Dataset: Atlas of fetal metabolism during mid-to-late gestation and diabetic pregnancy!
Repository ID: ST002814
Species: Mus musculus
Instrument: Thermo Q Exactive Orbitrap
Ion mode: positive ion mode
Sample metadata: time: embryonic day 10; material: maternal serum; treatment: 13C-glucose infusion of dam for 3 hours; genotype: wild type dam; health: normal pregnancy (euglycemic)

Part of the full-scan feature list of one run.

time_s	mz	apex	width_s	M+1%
119	72.0441	2.1e5	24	-
119	220.1535	2.0e5	14	-
119	140.1065	1.9e5	14	-
119	246.1327	1.8e5	23	-
119	173.1167	1.8e5	26	-
119	281.1010	1.6e5	17	-
125	260.1849	3.0e5	36	-
125	395.3619	2.1e5	12	-
125	146.0596	2.0e5	21	-
125	585.5305	2.0e5	33	-
125	192.1226	1.8e5	30	-
125	217.1712	1.3e5	21	-
125	247.0528	1.1e5	24	-
128	146.1171	1.8e5	33	-
128	144.1015	1.5e5	51	-
128	383.3253	1.5e5	68	-
128	172.1156	1.5e5	230	-
128	194.1170	1.3e5	318	-
128	299.3620	1.0e5	24	-
128	256.3083	8.8e4	18	-
128	106.0652	8.4e4	15	-
128	137.0805	8.2e4	33	-
130	282.1094	3.8e5	30	-
130	313.3200	3.6e5	79	-
130	162.1120	3.5e5	27	-
130	133.0856	2.1e5	30	-
130	192.0900	1.7e5	21	-
130	590.3583	1.6e5	65	-
130	509.2775	1.4e5	21	-
130	441.1503	1.3e5	40	-
130	314.1458	1.0e5	90	-
130	452.3830	8.5e4	27	-
134	222.0519	2.6e5	21	-
134	173.1280	2.6e5	34	-
134	192.0683	2.1e5	49	-
134	251.1018	1.7e5	52	-
134	174.0545	1.6e5	24	-
134	89.0600	1.4e5	39	-
134	434.7786	9.5e4	24	-
134	461.3355	6.7e4	37	-
137	251.0477	3.4e5	43	-
137	158.0808	1.6e5	91	-
137	197.0931	1.0e5	34	-
137	143.0810	6.9e4	31	-
137	203.1271	6.4e4	43	-
140	100.0759	2.8e5	30	-
140	400.2427	1.1e5	148	-
140	343.3136	8.4e4	40	-
140	280.3094	7.1e4	31	-
143	175.0860	1.1e5	28	-
143	132.1016	8.7e4	50	-
143	430.3877	7.5e4	34	-
143	131.1176	5.8e4	25	-
146	86.0604	1.6e5	37	-
146	169.0967	5.9e4	22	-
146	171.1202	4.9e4	41	-
146	206.0805	4.8e4	19	-
149	247.1069	3.0e5	47	-
149	218.1744	3.0e5	34	-
149	282.2477	1.9e5	31	-
149	127.0500	1.2e5	31	-
149	298.0959	5.4e4	37	-
149	154.0857	4.9e4	28	-
152	123.0696	1.2e5	31	-
152	283.1534	9.8e4	59	-
152	243.0967	7.8e4	31	-
152	159.1124	7.7e4	53	-
152	280.3850	7.6e4	16	-
152	162.0578	7.4e4	50	-
152	283.4059	7.1e4	38	-
152	230.1017	4.0e4	28	-
155	124.0967	2.7e5	31	-
155	154.0494	1.8e5	28	-
155	107.0704	1.5e5	28	-
155	187.1259	9.8e4	437	-
155	136.0389	9.6e4	22	-
155	124.0522	8.1e4	25	-
155	280.1369	8.0e4	53	-
155	195.0841	4.9e4	19	-
155	154.0970	4.9e4	28	-
155	265.0787	4.2e4	38	-
155	164.1278	3.5e4	35	-
158	123.0908	1.0e5	19	-
158	123.0594	8.7e4	19	-
158	112.0757	7.9e4	41	-
158	257.1484	5.6e4	130	-
162	180.0650	3.2e5	50	12
162	188.0913	1.6e5	56	-
162	123.0402	1.3e5	25	-
162	150.0579	1.3e5	35	-
162	175.0474	8.1e4	25	-
162	176.0371	6.6e4	41	-
162	248.1690	4.6e4	193	-
162	244.1172	3.9e4	90	-
165	148.0422	2.4e5	47	-
165	262.0232	2.1e5	44	-
165	434.3359	9.1e4	32	-
165	304.2988	7.1e4	38	-
165	178.0528	6.2e4	38	-
165	205.0965	5.8e4	38	-
165	250.0929	5.1e4	25	-
165	153.0449	4.5e4	25	-
165	190.0493	4.0e4	105	-
165	153.0590	3.1e4	12	-
168	190.0858	3.6e5	38	12
168	146.0808	1.8e5	99	-
168	282.3165	5.8e4	38	-
168	153.0150	4.6e4	22	-
168	147.0760	4.4e4	28	-
168	236.0721	3.6e4	156	-
168	154.0440	3.3e4	86	-
168	223.0959	2.9e4	57	-
168	131.0701	2.5e4	44	-
171	146.0266	2.7e5	41	-
171	233.0913	2.1e5	44	-
171	309.3250	1.7e5	47	-
171	130.0649	5.9e4	57	-
171	231.1330	5.9e4	51	-
171	425.3358	5.9e4	35	-
171	244.9968	5.6e4	32	-
171	212.0835	5.1e4	28	-
171	297.1433	3.3e4	48	-
171	427.3517	2.7e4	16	-
174	271.0738	2.7e5	38	13
174	282.4073	2.4e5	22	-
174	380.0856	9.8e4	53	-
174	212.0121	6.5e4	66	-
174	122.0810	4.7e4	109	-
174	127.0388	3.9e4	35	-
174	232.1173	3.7e4	19	-
174	187.1072	3.4e4	51	-
174	226.1277	3.3e4	51	-
174	191.1102	3.2e4	187	-
174	224.1849	3.0e4	175	-
174	72.7028	2.7e4	13	-
177	148.1328	2.5e5	38	-
177	139.0499	1.2e5	32	-
177	160.1077	9.2e4	35	-
177	283.3318	8.4e4	25	-
177	118.1226	5.1e4	32	-
177	128.0704	4.5e4	80	-
177	146.9799	3.3e4	106	-
177	353.2655	2.6e4	19	-
177	217.1791	2.3e4	106	-
180	142.0860	1.1e5	51	-
180	283.2266	6.5e4	47	-
180	109.0319	5.8e4	19	-
180	172.1521	5.5e4	89	-
180	170.0807	4.9e4	38	-
180	280.2503	3.4e4	19	-
184	190.1068	3.2e5	154	-
184	281.2944	1.2e5	38	-
184	282.3988	1.2e5	25	-
184	286.1024	9.9e4	38	-
184	168.0651	8.9e4	35	-
184	176.0913	8.8e4	74	-
184	168.1015	7.6e4	41	-
184	510.3528	4.8e4	22	-
184	165.1131	3.9e4	109	-
184	209.1015	3.9e4	26	-
184	110.0601	2.3e4	58	-
187	169.0603	8.9e4	45	-
187	229.0812	5.6e4	29	-
187	212.1033	5.3e4	44	-
187	462.1499	5.0e4	26	-
187	151.0611	4.6e4	42	-
187	383.2161	4.5e4	118	-
187	207.0762	4.3e4	35	-
187	211.1435	2.7e4	41	-
187	117.0546	2.6e4	32	-
187	221.0147	2.2e4	35	-
190	116.0706	8.9e4	64	-
190	113.0346	7.3e4	35	-
190	283.1029	4.8e4	35	-
190	240.1012	3.4e4	26	-
190	251.0632	2.3e4	19	-
190	280.1617	1.7e4	74	-
193	192.0647	4.7e4	45	-
193	244.0363	3.6e4	22	-
193	212.1145	2.1e4	26	-
193	187.0960	1.9e4	35	-
196	223.1070	1.8e5	35	-
196	217.1176	1.2e5	55	-
196	134.0809	9.3e4	32	-
196	149.1169	7.8e4	340	-
196	219.0177	6.0e4	45	-
196	228.0623	5.7e4	35	-
196	244.1901	2.3e4	48	-
196	260.1483	1.5e4	29	-
199	224.0910	1.1e5	45	13
199	309.1434	6.2e4	35	-
199	188.0701	5.3e4	38	-
199	160.0752	3.2e4	32	-
199	454.3624	2.6e4	36	-
199	229.1902	2.2e4	16	-
199	220.1535	2.0e4	32	-
203	150.1121	7.8e4	45	-
203	228.2679	3.4e4	51	-
203	180.1014	2.4e4	93	-
203	232.1171	2.3e4	42	-
203	192.1668	1.8e4	58	-
203	231.0832	1.5e4	19	-
206	120.0654	3.9e4	89	-
206	234.1499	3.5e4	49	-
206	237.1226	3.1e4	42	-
206	192.1300	1.4e4	16	-
206	230.1015	1.4e4	42	-
206	257.1679	1.3e4	23	-
209	257.9798	5.6e4	19	-
209	268.1031	5.2e4	39	-
209	248.0692	4.5e4	19	-
209	151.0862	4.2e4	32	-
209	156.0415	4.1e4	19	-
209	282.3265	3.6e4	26	-
209	257.1122	2.6e4	39	-
209	378.1645	2.3e4	19	-
209	253.0244	1.7e4	13	-
209	231.0428	1.6e4	13	-
209	220.1062	1.2e4	19	-
212	134.0268	2.1e5	32	-
212	261.0279	5.2e4	48	-
212	189.0689	3.9e4	48	-
212	217.0813	3.4e4	55	-
212	173.0993	2.1e4	26	-
212	236.1120	2.0e4	58	-
212	220.0817	1.8e4	39	-
212	155.0811	1.2e4	13	-
212	225.1226	1.1e4	19	-
215	258.1075	5.6e4	42	-
215	212.1040	5.5e4	99	-
215	124.0392	3.4e4	45	-
215	323.1800	2.9e4	36	-
215	156.0650	2.6e4	64	-
215	173.1524	2.5e4	39	-
215	184.0962	2.4e4	61	-
215	174.0888	1.9e4	23	-
215	315.0786	1.8e4	32	-
215	178.1070	1.4e4	20	-
215	104.0990	1.1e4	29	-
219	160.0964	2.5e5	135	8
219	242.0991	1.5e5	48	9
219	145.0968	1.3e5	45	-
219	245.0260	9.3e4	29	-
219	240.0706	9.0e4	29	-
219	212.0628	7.3e4	35	-
219	200.1640	6.2e4	45	-
219	342.2009	4.0e4	102	-
219	174.0547	2.5e4	42	-
219	411.2225	2.1e4	23	-
219	391.9592	2.1e4	51	-
219	261.0000	1.6e4	16	-
219	74.0969	1.5e4	58	-
219	104.0824	1.1e4	16	-
222	384.1784	2.1e5	42	16
222	242.1127	1.1e5	39	12
222	256.1648	9.5e4	142	-
222	195.0735	7.6e4	49	-
222	250.1277	6.7e4	42	25
222	126.0660	5.6e4	39	-
222	345.1754	2.2e4	26	-
222	173.0325	2.1e4	32	-
222	143.0699	2.0e4	58	-
222	396.9147	1.6e4	39	-
222	167.0447	1.6e4	23	-
222	456.1129	1.5e4	16	-
222	173.0839	1.5e4	23	-
225	210.1331	1.5e5	36	-
225	182.1019	5.8e4	39	-
225	162.0545	5.6e4	33	-
225	136.0615	4.9e4	39	-
225	90.0553	3.7e4	55	-
225	267.0078	3.1e4	39	-
225	271.0919	3.1e4	39	-
225	213.0517	2.7e4	29	-
225	256.1476	2.6e4	32	-
225	114.0610	2.4e4	26	-
225	482.1533	1.9e4	32	-
225	365.2056	1.9e4	87	-
225	246.0964	1.5e4	52	-
225	122.0599	1.4e4	32	-
228	139.0420	4.4e4	33	-
228	174.0756	3.7e4	99	-
228	276.1545	3.4e4	45	-
228	395.3365	3.2e4	29	-
228	245.1488	2.7e4	103	-
228	151.0419	1.6e4	29	-
228	197.1280	1.1e4	13	-
232	176.0701	2.9e5	26	11
232	171.0759	8.2e4	42	-
232	114.0787	6.7e4	16	-
232	115.0866	5.9e4	16	-
232	215.1383	4.2e4	19	-
232	476.2586	3.0e4	39	-
232	168.0319	2.8e4	29	-
232	165.0754	2.6e4	42	-
232	286.1499	2.3e4	16	-
232	158.1376	2.0e4	29	-
232	114.0733	1.9e4	23	-
232	194.1016	1.6e4	42	-
232	182.0477	1.4e4	26	-
232	245.0948	1.2e4	26	-
235	166.0725	2.9e5	32	10
235	166.0309	1.2e5	32	-
235	325.1527	1.2e5	26	13
235	241.1538	1.2e5	146	18
235	191.0809	1.1e5	20	-
235	149.0804	9.8e4	29	-
235	115.0632	9.1e4	32	-
235	146.1172	9.1e4	39	-
235	192.0684	8.8e4	20	-
235	212.1781	8.5e4	23	-
235	136.0479	5.9e4	32	-
235	101.0711	3.5e4	162	-
235	186.0755	3.3e4	42	-
235	212.0525	2.8e4	71	-
235	200.0913	2.7e4	77	-
235	148.0600	2.6e4	64	-
235	158.1699	2.5e4	26	-
235	117.0658	1.7e4	48	-
235	452.3197	1.6e4	71	-
235	135.0663	1.4e4	26	-
238	166.0776	1.3e5	23	-
238	227.1241	9.8e4	23	-
238	114.0991	9.3e4	16	-
238	199.1561	8.6e4	26	24
238	175.1073	8.1e4	35	-
238	276.1798	5.6e4	87	-
238	103.0540	5.6e4	16	-
238	114.0629	5.6e4	19	-
238	158.0958	4.9e4	29	-
238	313.1744	4.7e4	121	-
238	185.0566	3.4e4	29	-
238	114.0764	2.9e4	23	-
238	114.0583	2.6e4	19	-
238	189.1481	2.0e4	80	-
238	169.1331	1.8e4	64	-
238	174.1272	1.4e4	26	-
238	231.1155	1.3e4	42	-
238	196.1173	1.1e4	19	-
241	166.0618	3.0e5	23	8
241	166.1065	2.5e5	23	10
241	226.0815	1.5e5	32	-
241	200.2367	1.3e5	35	16
241	212.0609	1.2e5	51	-
241	300.1195	9.7e4	42	-
241	114.0335	9.6e4	23	-
241	237.0862	9.5e4	19	-
241	166.1016	9.4e4	13	-
241	447.3569	8.2e4	16	-
241	276.1948	7.2e4	146	-
241	213.0936	6.8e4	90	-
241	148.1328	6.8e4	23	-
241	338.1696	6.4e4	26	-
241	114.0619	6.3e4	26	-
241	138.0546	5.1e4	32	-
241	114.0815	4.9e4	23	-
241	166.1136	4.8e4	23	-
241	166.0551	4.7e4	13	-
241	212.1167	4.4e4	38	-
241	212.0745	3.7e4	29	-
241	207.1124	3.6e4	19	-
241	120.0670	3.4e4	16	-
241	328.1377	3.0e4	39	-
241	385.1953	2.5e4	23	-
241	212.0777	2.1e4	55	-
241	300.1736	2.0e4	26	-
241	652.3728	1.9e4	23	-
241	376.0408	1.8e4	29	-
241	159.0761	1.8e4	39	-
241	314.1584	1.8e4	16	-
241	183.0412	1.3e4	36	-
241	322.1012	1.2e4	19	-
245	331.1638	3.1e5	19	28
245	141.0655	3.0e5	32	6
245	188.0675	2.1e5	22	-
245	315.1571	2.1e5	83	-
245	214.1373	1.5e5	32	-
245	167.0831	1.3e5	22	-
245	404.2165	1.3e5	26	31
245	212.0136	1.3e5	23	-
245	212.1299	1.2e5	29	17
245	209.1208	1.2e5	26	-
245	212.0838	1.1e5	77	-
245	181.0523	1.1e5	32	-
245	214.0983	1.0e5	90	-
245	149.0594	1.0e5	22	-
245	103.0544	9.6e4	16	-
245	212.1050	8.0e4	45	-
245	212.0861	7.9e4	74	-
245	114.0798	7.6e4	32	-
245	294.1536	6.7e4	35	23
245	184.1173	6.2e4	29	-
245	118.0651	5.9e4	29	-
245	240.1417	5.9e4	127	-
245	210.1245	5.6e4	32	-
245	131.0489	5.2e4	19	-
245	244.0627	4.7e4	26	-
245	336.1908	4.0e4	32	-
245	419.2042	3.8e4	32	-
245	212.0808	3.7e4	38	-
